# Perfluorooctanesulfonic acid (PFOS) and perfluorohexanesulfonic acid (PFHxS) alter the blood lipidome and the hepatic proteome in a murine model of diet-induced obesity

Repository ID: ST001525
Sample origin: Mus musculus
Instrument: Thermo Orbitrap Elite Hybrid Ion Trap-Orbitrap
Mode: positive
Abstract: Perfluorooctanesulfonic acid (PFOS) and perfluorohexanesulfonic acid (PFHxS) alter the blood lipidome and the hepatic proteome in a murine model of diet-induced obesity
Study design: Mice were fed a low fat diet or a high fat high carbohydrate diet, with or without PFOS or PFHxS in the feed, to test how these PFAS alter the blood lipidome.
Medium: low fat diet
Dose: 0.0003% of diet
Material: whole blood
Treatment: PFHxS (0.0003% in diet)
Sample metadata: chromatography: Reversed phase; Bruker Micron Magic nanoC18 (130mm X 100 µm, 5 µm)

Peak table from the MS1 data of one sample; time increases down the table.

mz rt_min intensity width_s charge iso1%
637.305 41.66 1.2e4 13 1 31
612.180 41.66 1.2e4 40 - -
581.242 41.66 6.9e3 13 1 28
741.194 41.66 5.9e3 56 1 61
595.136 41.66 4.9e3 66 1 56
725.163 41.66 4.1e3 47 1 71
1147.326 41.66 2.6e3 34 - -
801.180 41.66 2.4e3 34 1 66
566.070 41.66 1.3e3 183 - -
1023.238 41.66 1.1e3 44 1 72
473.345 41.66 1.0e3 13 - -
1220.344 41.66 8.1e2 29 1 110
1077.262 41.66 6.3e2 22 - -
984.255 41.66 6.2e2 13 - -
929.265 41.66 6.2e2 33 - -
469.117 41.74 4.2e3 13 - -
834.237 41.74 1.8e3 40 1 52
669.172 41.74 1.3e3 59 - -
385.293 41.74 1.1e3 15 - -
1023.216 41.74 6.9e2 79 - -
1044.264 41.74 6.7e2 50 - -
614.178 41.78 1.6e3 43 1 43
354.806 41.78 1.4e3 77 - -
355.576 41.78 1.1e3 53 - -
1119.283 41.78 7.8e2 42 - -
765.577 41.78 7.3e2 45 - -
1075.305 41.78 6.3e2 44 - -
435.079 41.78 5.5e2 44 - -
708.456 41.78 5.3e2 22 - -
1192.302 41.81 8.3e2 90 - -
1025.216 41.81 7.2e2 73 - -
1173.255 41.81 6.3e2 54 - -
1222.343 41.81 6.0e2 49 1 113
1151.322 41.81 5.2e2 15 - -
355.510 41.83 1.3e3 14 - -
355.429 41.83 1.3e3 28 - -
354.192 41.83 1.0e3 46 - -
354.728 41.83 9.5e2 77 - -
355.566 41.83 7.3e2 52 - -
983.257 41.83 7.0e2 62 - -
